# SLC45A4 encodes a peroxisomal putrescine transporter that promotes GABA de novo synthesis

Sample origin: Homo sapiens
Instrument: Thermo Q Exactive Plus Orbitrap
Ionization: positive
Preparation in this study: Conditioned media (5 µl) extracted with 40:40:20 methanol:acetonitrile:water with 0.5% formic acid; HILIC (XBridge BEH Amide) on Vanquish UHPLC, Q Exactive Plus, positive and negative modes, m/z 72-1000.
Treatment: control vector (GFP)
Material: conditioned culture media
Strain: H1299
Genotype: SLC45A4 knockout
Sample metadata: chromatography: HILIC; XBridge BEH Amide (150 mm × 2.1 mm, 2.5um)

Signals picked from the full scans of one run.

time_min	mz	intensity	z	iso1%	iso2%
6.16	440.948	1.8e5	-	-	-
6.16	493.013	1.7e5	-	-	-
6.16	256.987	2.4e5	-	-	-
6.16	773.498	2.2e5	-	-	-
6.16	707.946	2.0e5	-	-	-
6.16	809.939	1.8e5	-	-	-
6.16	584.943	1.6e5	-	-	-
6.16	377.946	1.5e5	-	-	-
6.16	84.064	1.5e5	-	-	-
6.16	263.985	1.4e5	-	-	-
6.16	951.964	1.4e5	-	-	-
6.17	704.981	2.4e5	-	-	-
6.17	748.949	2.1e5	-	-	-
6.17	838.461	2.0e5	-	-	-
6.17	448.979	2.0e5	-	-	-
6.17	871.951	1.4e5	-	-	-
6.17	284.993	1.4e5	-	-	-
6.17	404.973	1.4e5	-	-	-
6.17	147.016	1.3e5	-	-	-
6.17	123.003	1.3e5	-	-	-
6.17	74.930	1.1e5	-	-	-
6.17	742.966	9.6e4	-	-	-
6.17	666.946	2.4e5	-	-	-
6.17	353.976	1.7e5	-	-	-
6.18	498.990	2.4e5	-	-	-
6.18	351.209	2.3e5	-	-	-
6.18	891.443	2.3e5	-	-	-
6.18	486.488	2.2e5	-	-	-
6.18	896.001	2.1e5	-	-	-
6.18	574.910	2.0e5	-	-	-
6.18	932.443	1.8e5	-	-	-
6.18	570.958	1.8e5	-	-	-
6.18	162.951	1.4e5	-	-	-
6.18	713.007	1.4e5	-	-	-
6.18	518.014	1.4e5	-	-	-
6.18	696.469	1.3e5	-	-	-
6.18	580.993	1.2e5	-	-	-
6.18	478.979	1.1e5	-	-	-
6.18	592.940	2.3e5	-	-	-
6.18	326.957	2.2e5	-	-	-
6.18	934.967	2.2e5	-	-	-
6.18	271.981	1.9e5	-	-	-
6.18	561.484	1.7e5	-	-	-
6.18	522.951	1.5e5	-	-	-
6.18	920.462	1.3e5	-	-	-
6.18	92.037	1.2e5	-	-	-
6.18	208.170	1.1e5	-	-	-
6.18	182.032	1.0e5	-	-	-
6.19	686.437	2.4e5	-	-	-
6.19	189.970	2.4e5	-	-	-
6.19	350.790	2.2e5	-	-	-
6.19	660.964	2.0e5	-	-	-
6.19	818.971	2.0e5	-	-	-
6.19	715.955	1.9e5	-	-	-
6.19	331.209	1.8e5	-	-	-
6.19	768.438	1.7e5	-	-	-
6.19	564.910	1.6e5	-	-	-
6.19	444.985	1.2e5	-	-	-
6.19	299.009	1.2e5	-	-	-
6.19	169.980	1.1e5	-	-	-
6.19	867.481	2.4e5	-	-	-
6.19	625.944	2.4e5	-	-	-
6.19	914.903	2.2e5	-	-	-
6.19	350.796	2.2e5	-	-	-
6.19	631.005	2.1e5	-	-	-
6.19	993.009	2.1e5	-	-	-
6.19	814.499	1.9e5	-	-	-
6.19	806.991	1.5e5	-	-	-
6.19	584.977	1.3e5	-	-	-
6.19	862.422	1.3e5	-	-	-
6.19	386.078	1.3e5	-	-	-
6.19	432.717	1.2e5	-	-	-
6.19	343.153	1.0e5	-	-	-
6.19	392.028	1.0e5	-	-	-
6.20	830.953	2.4e5	-	-	-
6.20	705.956	2.4e5	-	-	-
6.20	633.943	1.9e5	-	-	-
6.20	252.981	1.7e5	-	-	-
6.20	745.613	1.4e5	-	-	-
6.20	879.964	1.3e5	-	-	-
6.20	304.074	1.2e5	-	-	-
6.21	809.440	2.4e5	-	-	-
6.21	351.210	2.2e5	-	-	-
6.21	229.025	1.9e5	-	-	-
6.21	408.960	1.7e5	-	-	-
6.21	845.024	1.7e5	-	-	-
6.21	246.951	1.7e5	-	-	-
6.21	797.961	1.4e5	-	-	-
6.21	943.922	2.2e5	-	-	-
6.21	744.978	2.2e5	-	-	-
6.21	556.009	2.0e5	-	-	-
6.21	436.012	1.9e5	-	-	-
6.21	437.236	1.6e5	-	-	-
6.21	377.946	1.4e5	-	-	-
6.21	481.262	1.1e5	-	-	-
6.22	728.915	2.4e5	-	-	-
6.22	520.483	2.3e5	-	-	-
6.22	458.970	2.2e5	-	-	-
6.22	645.435	2.1e5	2	87	-
6.22	810.918	2.1e5	-	-	-
6.22	599.854	1.4e5	-	-	-
6.22	984.923	1.3e5	-	-	-
6.22	433.291	1.2e5	-	-	-
6.22	404.973	1.1e5	-	-	-
6.22	951.966	1.1e5	-	-	-
6.22	861.920	2.4e5	-	-	-
6.22	750.897	2.3e5	-	-	-
6.22	222.071	2.0e5	-	-	-
6.22	533.909	1.9e5	-	-	-
6.22	543.942	1.8e5	-	-	-
6.22	953.952	1.7e5	-	-	-
6.22	690.939	1.5e5	-	-	-
6.22	244.910	1.4e5	-	-	-
6.22	872.917	1.3e5	-	-	-
6.22	301.141	1.2e5	-	-	-
6.22	570.958	1.1e5	-	-	-
6.23	551.939	2.4e5	-	-	-
6.23	393.297	2.4e5	-	-	-
6.23	656.913	2.1e5	-	-	-
6.23	518.990	2.1e5	-	-	-
6.23	317.209	1.9e5	-	-	-
6.23	672.996	1.6e5	-	-	-
6.23	289.126	1.6e5	-	-	-
6.23	333.955	1.1e5	-	-	-
6.23	333.152	1.1e5	-	-	-
6.23	147.016	1.0e5	-	-	-
6.23	128.907	9.8e4	-	-	-
6.23	259.115	2.2e5	-	-	-
6.23	348.896	1.7e5	-	-	-
6.23	604.433	1.5e5	-	-	-
6.23	326.913	1.3e5	-	-	-
6.23	225.205	1.1e5	-	-	-
6.23	308.991	1.1e5	-	-	-
6.23	487.189	1.0e5	-	-	-
6.24	528.965	1.5e5	-	-	-
6.24	581.950	1.4e5	-	-	-
6.24	104.009	1.3e5	-	-	-
6.24	187.080	2.1e5	-	-	-
6.24	269.144	1.7e5	-	-	-
6.24	469.936	1.0e5	-	-	-
6.25	82.027	1.7e5	-	-	-
6.25	492.908	2.0e5	-	-	-
6.25	251.952	1.9e5	-	-	-
6.25	156.042	1.7e5	-	-	-
6.25	739.906	1.6e5	-	-	-
6.25	790.915	1.3e5	-	-	-
6.25	493.013	1.2e5	-	-	-
6.25	440.948	1.2e5	-	-	-
6.26	266.892	2.0e5	-	-	-
6.26	411.010	1.8e5	-	-	-
6.26	277.089	1.3e5	-	-	-
6.26	792.894	1.2e5	-	-	-
6.26	668.893	1.1e5	-	-	-
6.26	263.985	1.1e5	-	-	-
6.26	303.142	9.0e4	-	-	-
6.26	520.968	7.6e4	-	-	-
6.26	602.948	2.2e5	-	-	-
6.26	438.942	2.1e5	-	-	-
6.26	614.954	1.5e5	-	-	-
6.26	285.142	1.4e5	-	-	-
6.26	427.991	1.4e5	-	-	-
6.26	262.135	1.2e5	-	-	-
6.26	874.894	9.8e4	-	-	-
6.26	745.645	7.3e4	-	-	-
6.27	239.089	2.3e5	-	-	-
6.27	321.950	2.3e5	-	-	-
6.27	482.906	1.9e5	-	-	-
6.27	574.911	1.8e5	-	-	-
6.27	599.854	1.5e5	-	-	-
6.27	245.136	1.3e5	-	-	-
6.27	284.947	1.0e5	-	-	-
6.27	501.973	8.6e4	-	-	-
6.27	646.912	2.4e5	-	-	-
6.27	130.958	2.2e5	-	-	-
6.27	438.917	2.2e5	-	-	-
6.27	628.887	1.9e5	-	-	-
6.27	189.074	1.6e5	-	-	-
6.27	191.115	1.4e5	-	-	-
6.27	710.890	1.2e5	-	-	-
6.27	532.952	1.2e5	-	-	-
6.27	954.920	1.0e5	-	-	-
6.27	120.987	8.7e4	-	-	-
6.27	263.146	8.7e4	-	-	-
6.27	481.262	7.2e4	-	-	-
6.28	626.909	2.1e5	-	-	-
6.28	708.912	1.6e5	-	-	-
6.28	586.891	1.5e5	-	-	-
6.28	385.210	1.4e5	-	-	-
6.28	399.178	1.2e5	-	-	-
6.28	177.038	1.2e5	-	-	-
6.28	304.008	1.2e5	-	-	-
6.28	360.924	1.1e5	-	-	-
6.28	336.963	9.4e4	-	-	-
6.28	441.297	7.1e4	-	-	-
6.28	147.998	2.2e5	-	-	-
6.28	243.120	1.1e5	-	-	-
6.28	308.933	8.2e4	-	-	-
6.28	481.916	7.9e4	-	-	-
6.29	422.885	1.6e5	-	-	-
6.29	484.886	1.1e5	-	-	-
6.29	522.925	2.4e5	-	-	-
6.29	366.139	2.0e5	-	-	-
6.29	544.907	1.9e5	-	-	-
6.29	242.100	1.4e5	-	-	-
6.29	356.913	1.3e5	-	-	-
6.29	287.146	1.3e5	-	-	-
6.29	269.209	1.1e5	-	-	-
6.29	519.969	8.3e4	-	-	-
6.29	227.187	8.1e4	-	-	-
6.29	187.094	8.0e4	-	-	-
6.29	528.959	5.3e4	-	-	-
6.30	241.116	1.8e5	-	-	-
6.30	295.934	8.1e4	-	-	-
6.30	403.953	7.0e4	-	-	-
6.30	337.967	2.2e5	-	-	-
6.30	400.903	2.0e5	-	-	-
6.30	172.058	1.6e5	-	-	-
6.30	252.929	1.6e5	-	-	-
6.30	281.957	9.9e4	-	-	-
6.30	92.037	9.8e4	-	-	-
6.30	306.884	7.7e4	-	-	-
6.31	155.964	1.9e5	-	-	-
6.31	129.139	1.7e5	-	-	-
6.31	237.967	1.3e5	-	-	-
6.31	421.241	5.9e4	-	-	-
6.31	462.904	2.4e5	-	-	-
6.31	524.904	2.1e5	-	-	-
6.31	546.886	1.3e5	-	-	-
6.31	313.235	1.1e5	-	-	-
6.31	228.121	1.0e5	-	-	-
6.31	333.188	8.2e4	-	-	-
6.31	289.162	7.8e4	-	-	-
6.31	249.001	5.9e4	-	-	-
6.31	440.922	5.9e4	-	-	-
6.31	617.887	5.4e4	-	-	-
6.32	229.962	8.0e4	-	-	-
6.32	248.170	7.1e4	-	-	-
6.32	242.962	7.1e4	-	-	-
6.32	213.110	6.6e4	-	-	-
6.32	217.973	6.8e4	-	-	-
6.32	606.907	4.6e4	-	-	-
6.33	340.882	1.5e5	-	-	-
6.33	286.126	1.2e5	-	-	-
6.33	486.865	1.1e5	-	-	-
6.33	253.924	6.6e4	-	-	-
6.33	273.095	5.0e4	-	-	-
6.33	299.968	4.9e4	-	-	-
6.33	509.293	4.5e4	-	-	-
6.33	230.026	4.4e4	-	-	-
6.33	241.973	2.2e5	-	-	-
6.33	302.974	2.1e5	-	-	-
6.33	358.918	1.9e5	-	-	-
6.33	402.883	1.7e5	-	-	-
6.33	274.936	1.7e5	-	-	-
6.33	464.883	1.2e5	-	-	-
6.33	424.864	6.7e4	-	-	-
6.33	380.875	6.3e4	-	-	-
6.34	265.177	2.4e5	-	-	-
6.34	209.261	1.7e5	-	-	-
6.34	526.884	1.6e5	-	-	-
6.34	212.936	1.6e5	-	-	-
6.34	144.928	1.5e5	-	-	-
6.34	181.170	1.4e5	-	-	-
6.34	323.929	7.9e4	-	-	-
6.34	632.848	7.2e4	-	-	-
6.34	570.847	6.6e4	-	-	-
6.34	377.214	6.4e4	-	-	-
6.34	345.911	5.4e4	-	-	-
6.34	716.828	5.3e4	-	-	-
6.34	279.939	5.2e4	-	-	-
6.34	206.028	1.4e5	-	-	-
6.34	548.865	1.1e5	-	-	-
6.34	151.197	9.6e4	-	-	-
6.34	198.951	8.5e4	-	-	-
6.34	577.872	5.3e4	-	-	-
6.34	274.171	5.1e4	-	-	-
6.34	319.895	4.5e4	-	-	-
6.35	290.853	8.2e4	-	-	-
6.36	161.165	6.1e4	-	-	-
6.36	377.178	5.2e4	-	-	-
6.36	163.907	4.6e4	-	-	-
6.36	286.943	7.4e4	-	-	-
6.36	263.997	4.9e4	-	-	-
6.37	160.181	6.2e4	-	-	-
6.38	150.179	7.9e4	-	-	-
6.39	319.136	1.1e5	-	-	-
6.39	239.947	9.1e4	-	-	-
6.39	223.009	7.6e4	-	-	-
6.39	363.163	5.5e4	-	-	-
6.39	119.086	4.4e4	-	-	-
6.41	147.169	9.7e4	-	-	-
6.41	112.113	8.4e4	-	-	-
6.41	224.881	1.2e5	-	-	-
6.42	203.976	4.3e4	-	-	-
6.44	275.110	1.7e5	-	-	-
6.45	140.082	4.4e4	-	-	-
6.45	610.932	5.5e4	-	-	-
6.46	591.938	9.6e4	-	-	-
6.50	155.082	5.2e4	-	-	-
6.55	574.912	6.0e4	-	-	-
6.55	216.028	5.1e4	-	-	-
6.55	247.885	6.9e4	-	-	-
6.55	550.913	4.5e4	-	-	-
6.61	419.276	2.2e5	1	21	-
6.61	401.207	1.1e5	-	-	-
6.61	100.051	7.1e4	-	-	-
6.61	177.143	5.1e4	-	-	-
6.63	114.055	5.0e4	-	-	-
6.64	284.814	4.7e4	-	-	-
6.64	335.181	4.7e4	-	-	-
6.65	135.048	6.8e4	-	-	-
6.67	302.825	4.4e4	-	-	-
6.68	163.907	5.4e4	-	-	-
6.68	606.370	4.4e4	-	-	-
6.68	203.934	1.5e5	-	-	-
6.69	111.067	6.6e4	-	-	-
6.69	111.017	5.5e4	-	-	-
6.69	342.213	4.2e4	-	-	-
6.70	121.071	4.9e4	-	-	-
6.72	144.102	9.8e4	-	-	-
6.73	127.123	6.4e4	-	-	-
6.74	183.062	4.5e4	-	-	-
6.74	574.912	4.5e4	-	-	-
6.75	101.071	1.7e5	-	-	-
6.77	291.972	4.5e4	-	-	-
6.77	241.148	4.3e4	-	-	-
6.78	430.265	4.6e4	-	-	-
6.78	289.293	4.4e4	-	-	-
6.79	231.084	2.0e5	-	-	-
6.79	166.052	8.6e4	-	-	-
6.79	156.088	4.2e4	-	-	-
6.79	181.015	9.4e4	-	-	-
6.79	146.093	7.3e4	-	-	-
6.79	117.030	4.8e4	-	-	-
6.81	393.265	4.6e4	-	-	-
6.81	115.076	4.4e4	-	-	-
6.82	562.344	6.0e4	-	-	-
6.82	158.013	6.0e4	-	-	-
6.82	203.996	4.4e4	-	-	-
6.82	183.010	4.3e4	-	-	-
6.82	225.072	1.4e5	-	-	-
6.82	185.022	7.8e4	-	-	-
6.82	200.034	6.6e4	-	-	-
6.83	139.018	4.4e4	-	-	-
6.83	76.076	4.6e4	-	-	-
6.84	139.087	4.7e4	-	-	-
6.85	366.140	9.7e4	-	-	-
6.85	279.920	4.8e4	-	-	-
6.86	100.087	1.3e5	-	-	-
6.86	114.067	4.4e4	-	-	-
6.86	203.092	4.2e4	-	-	-
6.87	159.970	8.0e4	-	-	-
6.87	141.102	4.3e4	-	-	-
6.88	201.026	5.2e4	-	-	-
6.89	284.186	6.4e4	-	-	-
6.89	213.160	4.2e4	-	-	-
6.89	535.884	1.8e5	-	-	-
6.89	199.039	1.1e5	-	-	-
6.89	206.078	1.0e5	-	-	-
6.89	184.046	9.2e4	-	-	-
6.89	176.092	6.5e4	-	-	-
6.89	201.997	6.3e4	-	-	-
6.89	394.353	5.3e4	-	-	-
6.89	178.994	4.7e4	-	-	-
6.89	615.942	4.5e4	-	-	-
6.89	415.278	4.3e4	-	-	-
6.90	240.028	1.3e5	-	-	-
6.90	256.024	7.0e4	-	-	-
6.90	223.059	4.4e4	-	-	-
6.90	129.077	1.6e5	-	-	-
6.90	197.090	8.3e4	-	-	-
6.90	586.964	5.7e4	-	-	-
6.90	557.915	5.6e4	-	-	-
6.90	125.082	5.2e4	-	-	-
6.90	213.153	4.4e4	-	-	-
6.90	154.005	4.4e4	-	-	-
6.90	584.357	4.3e4	-	-	-
6.90	143.082	4.3e4	-	-	-
6.91	125.071	1.8e5	-	-	-
6.91	539.883	4.7e4	-	-	-
6.91	316.197	4.4e4	-	-	-
6.91	98.072	7.5e4	-	-	-
6.91	218.034	6.7e4	-	-	-
6.92	167.049	1.1e5	-	-	-
6.92	157.170	9.6e4	-	-	-
6.92	289.293	4.5e4	-	-	-
6.93	595.934	9.2e4	-	-	-
6.93	204.994	8.5e4	-	-	-
6.93	164.030	8.3e4	-	-	-
6.93	495.869	6.0e4	-	-	-
6.93	567.942	6.0e4	-	-	-
6.93	260.044	4.6e4	-	-	-
6.93	225.196	4.3e4	-	-	-
6.93	614.940	2.0e5	-	-	-
6.93	157.974	2.0e5	-	-	-
6.93	573.911	1.5e5	1	31	-
6.93	597.913	1.5e5	-	-	-
6.93	576.911	1.1e5	-	-	-
6.93	256.014	1.0e5	-	-	-
6.93	512.896	7.9e4	-	-	-
